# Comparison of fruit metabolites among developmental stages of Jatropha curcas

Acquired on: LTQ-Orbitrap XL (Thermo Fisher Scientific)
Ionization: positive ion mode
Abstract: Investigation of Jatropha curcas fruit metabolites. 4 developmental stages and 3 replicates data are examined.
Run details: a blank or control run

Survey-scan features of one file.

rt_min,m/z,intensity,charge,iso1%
41.93,663.484,4.9e4,1,36
41.93,378.044,2.9e4,-,-
41.96,219.621,2.7e4,-,-
41.96,734.542,2.1e4,-,-
41.96,302.233,2.1e4,-,-
41.96,211.206,1.6e4,-,-
41.99,341.243,6.2e4,-,-
41.99,417.314,6.1e4,1,20
41.99,277.201,4.5e4,-,-
41.99,341.260,4.5e4,1,35
41.99,280.126,4.3e4,-,-
41.99,967.536,3.5e4,-,-
41.99,361.258,3.3e4,-,-
41.99,649.504,3.2e4,-,-
41.99,381.255,3.2e4,-,-
41.99,381.234,2.7e4,-,-
41.99,299.183,2.3e4,-,-
41.99,755.472,2.1e4,-,-
41.99,681.494,2.0e4,-,-
41.99,307.990,2.0e4,-,-
42.02,989.543,3.0e4,2,121
42.02,746.506,2.4e4,-,-
42.02,405.322,2.1e4,-,-
42.02,341.262,1.8e4,-,-
42.02,132.102,1.7e4,-,-
42.05,345.246,5.2e4,1,24
42.05,235.188,3.4e4,-,-
42.05,402.358,2.7e4,-,-
42.05,771.488,2.5e4,-,-
42.05,381.232,2.0e4,-,-
42.05,376.028,1.7e4,-,-
42.08,535.271,3.6e4,-,-
42.08,343.230,3.4e4,-,-
42.08,400.218,1.9e4,-,-
42.11,553.261,4.2e4,-,-
42.14,579.535,6.1e4,-,-
42.14,357.282,2.4e4,-,-
42.14,340.238,2.0e4,-,-
42.14,778.537,1.8e4,-,-
42.14,377.230,1.8e4,-,-
42.17,343.258,3.9e4,-,-
42.17,392.285,3.7e4,-,-
42.20,277.216,2.9e4,-,-
42.26,322.243,2.4e4,-,-
42.26,329.278,1.9e4,-,-
42.26,314.342,1.8e4,-,-
42.26,285.206,1.7e4,-,-
42.26,826.411,1.6e4,-,-
42.29,282.251,6.0e4,-,-
42.29,257.162,1.9e4,-,-
42.38,373.259,4.9e4,-,-
42.38,395.240,2.9e4,-,-
42.38,337.214,2.2e4,-,-
42.38,253.180,2.2e4,-,-
42.38,464.277,1.9e4,-,-
42.41,429.240,2.9e4,-,-
42.41,326.305,1.8e4,-,-
42.41,665.499,1.6e4,-,-
42.43,447.251,4.5e4,-,-
42.43,323.222,1.9e4,-,-
42.43,353.230,1.7e4,-,-
42.43,329.278,1.7e4,-,-
42.46,415.448,5.4e4,-,-
42.46,345.273,3.8e4,-,-
42.46,367.188,3.6e4,-,-
42.46,743.529,3.6e4,1,32
42.46,513.319,3.2e4,-,-
42.46,344.352,2.8e4,-,-
42.46,198.928,2.7e4,-,-
42.46,336.301,2.5e4,-,-
42.46,778.536,2.2e4,-,-
42.46,810.882,2.0e4,-,-
42.46,227.607,1.9e4,-,-
42.46,188.733,1.9e4,-,-
42.46,740.523,1.8e4,-,-
42.46,765.468,1.7e4,-,-
42.46,188.725,1.7e4,-,-
42.46,347.262,1.6e4,-,-
42.52,197.190,4.7e4,-,-
42.52,415.198,3.7e4,-,-
42.52,200.201,2.0e4,-,-
42.52,723.464,1.8e4,-,-
42.52,329.232,1.7e4,-,-
42.55,235.175,6.5e4,-,-
42.55,286.228,5.9e4,-,-
42.55,235.191,2.2e4,-,-
42.55,376.027,1.8e4,-,-
42.55,110.020,1.8e4,-,-
42.55,287.221,1.7e4,-,-
42.58,299.258,4.4e4,-,-
42.58,605.550,2.3e4,-,-
42.61,244.191,4.2e4,-,-
42.61,722.461,4.1e4,-,-
42.64,227.201,6.8e4,1,19
42.64,398.241,2.3e4,-,-
42.64,429.207,1.7e4,-,-
42.70,341.242,1.7e4,-,-
42.70,355.322,1.7e4,-,-
42.70,256.264,1.6e4,-,-
42.70,198.924,1.6e4,-,-
